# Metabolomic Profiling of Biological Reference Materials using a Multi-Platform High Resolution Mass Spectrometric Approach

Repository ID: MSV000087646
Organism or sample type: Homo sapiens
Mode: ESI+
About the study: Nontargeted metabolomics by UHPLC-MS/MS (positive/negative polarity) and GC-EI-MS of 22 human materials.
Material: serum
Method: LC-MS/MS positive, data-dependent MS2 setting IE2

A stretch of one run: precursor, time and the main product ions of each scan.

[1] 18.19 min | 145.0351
62.929 9
71.049 5
97.007 7
99.044 19
121.966 48
122.019 100
127.039 5

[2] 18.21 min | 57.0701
53.003 100

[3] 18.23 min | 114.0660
72.937 100
90.948 38
108.958 5

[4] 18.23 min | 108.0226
71.929 4
80.049 5
81.045 26
85.007 100
91.007 3
94.012 35
97.010 5
106.030 8

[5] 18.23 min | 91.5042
50.015 5
52.019 100
56.965 5
59.930 6
65.026 9
65.039 4
66.021 5
72.937 4
89.002 7

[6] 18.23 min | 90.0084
55.935 11
56.965 38
57.935 5
71.929 6
72.081 26
72.937 42
77.998 5
87.004 100
88.004 12
88.023 3

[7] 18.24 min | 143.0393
55.935 5
56.942 6
59.930 3
60.958 4
72.937 9
73.937 5
78.997 3
79.018 20
88.023 24
90.948 8
91.948 4
97.008 22
97.028 4
102.013 5
113.964 6
114.965 9
118.967 12
119.951 3
119.968 10
120.023 100
125.023 3
131.974 3
132.976 8

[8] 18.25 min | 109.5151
77.999 5
86.006 3
87.004 100
96.009 17

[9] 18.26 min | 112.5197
53.939 5
55.935 10
69.045 4
70.029 6
70.942 100
70.958 34
71.929 53
71.940 59
72.937 9
88.952 62
88.968 21
89.002 42
89.951 14
90.001 8
90.947 5
96.008 3
98.007 58
99.006 14
106.963 15
106.979 4
107.012 7

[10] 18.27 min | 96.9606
55.054 4
55.935 100
56.050 4
69.033 5
70.942 3
85.007 7
86.006 25
94.012 3
95.011 4

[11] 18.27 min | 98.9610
53.039 4
56.965 5
71.049 5
72.937 19
87.004 100
88.004 22
90.948 10
92.936 5
96.009 27
97.004 6
97.009 35

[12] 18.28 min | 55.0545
51.023 3
53.002 20
53.039 36
55.054 100

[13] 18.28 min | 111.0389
78.999 3
87.004 22
88.004 91
96.009 4
97.009 100
106.015 12
109.028 4

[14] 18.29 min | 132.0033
72.937 100
86.096 5
88.004 7
89.002 4
90.903 14
90.948 68
97.009 10
98.007 6
99.003 11
108.958 17
113.964 62
122.019 22

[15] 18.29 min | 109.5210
72.937 3
77.998 5
86.006 4
87.004 100
96.009 31

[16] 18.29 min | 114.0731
72.937 100
90.948 37
108.958 5

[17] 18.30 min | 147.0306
55.935 7
64.927 4
88.968 6
97.008 4
122.019 3
123.964 30
124.015 100
128.951 32
142.025 17
147.031 5

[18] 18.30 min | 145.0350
62.929 6
71.049 5
97.008 7
99.044 17
121.966 37
122.019 100
127.039 4

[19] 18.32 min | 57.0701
53.002 100

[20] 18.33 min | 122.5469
56.965 12
58.998 6
72.937 6
77.008 6
79.018 18
82.014 15
88.023 21
90.948 4
95.049 5
97.008 3
100.024 100
105.033 3
118.035 58

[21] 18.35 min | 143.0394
56.942 4
57.943 3
72.937 8
73.937 6
78.997 4
79.018 16
88.023 18
90.948 6
91.948 3
97.007 21
102.013 4
113.964 4
114.965 8
118.967 8
119.968 10
120.023 100
131.974 3
132.976 7

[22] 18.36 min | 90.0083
55.935 10
56.965 53
57.935 6
71.929 11
72.081 33
72.937 54
77.999 6
87.004 100
88.004 16
88.023 5

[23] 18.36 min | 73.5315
53.039 3
55.055 100
56.058 7
59.521 11
68.526 5
71.029 4

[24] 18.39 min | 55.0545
51.023 2
53.003 18
53.039 35
55.055 100

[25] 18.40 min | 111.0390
78.999 5
87.004 19
88.004 91
96.009 4
97.009 100
106.015 11
109.028 5

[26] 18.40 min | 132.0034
72.937 100
86.096 5
88.004 5
89.002 3
90.903 11
90.948 69
97.009 7
98.007 4
99.003 9
108.958 17
113.964 62
122.019 18

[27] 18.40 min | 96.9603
55.935 100
69.034 7
70.942 3
85.007 7
86.006 22
95.011 5

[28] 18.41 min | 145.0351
62.929 6
71.049 5
97.008 6
99.044 17
121.966 40
122.019 100
127.039 5

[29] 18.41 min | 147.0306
55.935 11
64.927 6
88.968 8
122.019 4
123.964 37
124.015 100
128.951 42
142.025 16
147.031 5

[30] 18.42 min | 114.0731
72.937 100
90.948 38
108.958 5

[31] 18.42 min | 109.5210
72.937 3
77.999 3
86.006 4
87.004 100
96.009 28

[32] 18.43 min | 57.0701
53.003 100

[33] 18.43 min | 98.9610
55.935 4
56.943 7
56.965 7
57.935 9
71.049 6
72.937 20
87.004 100
88.004 30
90.948 14
96.009 25
97.009 46

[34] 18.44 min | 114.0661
72.937 100
90.948 40
108.958 6

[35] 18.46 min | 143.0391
56.942 4
72.937 8
73.937 3
78.997 4
79.018 13
88.023 17
90.948 4
91.948 4
97.008 17
102.013 3
102.022 3
114.965 6
118.967 7
119.968 6
120.023 100
132.976 6

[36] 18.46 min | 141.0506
51.940 16
55.946 9
57.935 16
58.933 6
59.931 7
67.935 81
68.943 6
71.940 6
72.937 8
81.945 8
82.014 10
85.945 15
90.948 7
95.049 6
100.024 84
103.956 7
112.967 12
113.964 13
115.963 6
115.970 14
116.972 100
117.935 6
117.946 9
117.959 9
117.966 54
117.975 43
118.035 52
118.943 12
118.967 32
119.951 14
125.973 8
126.972 54
128.951 24
131.951 17
135.956 6
136.001 5

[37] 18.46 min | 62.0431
53.780 3
59.521 12
62.043 100

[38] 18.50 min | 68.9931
53.003 100
55.935 61
63.825 41
68.997 50

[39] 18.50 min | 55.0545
51.023 2
53.002 16
53.039 40
55.055 100

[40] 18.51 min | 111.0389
87.004 12
88.004 85
96.009 4
97.009 100
106.015 14
109.027 5
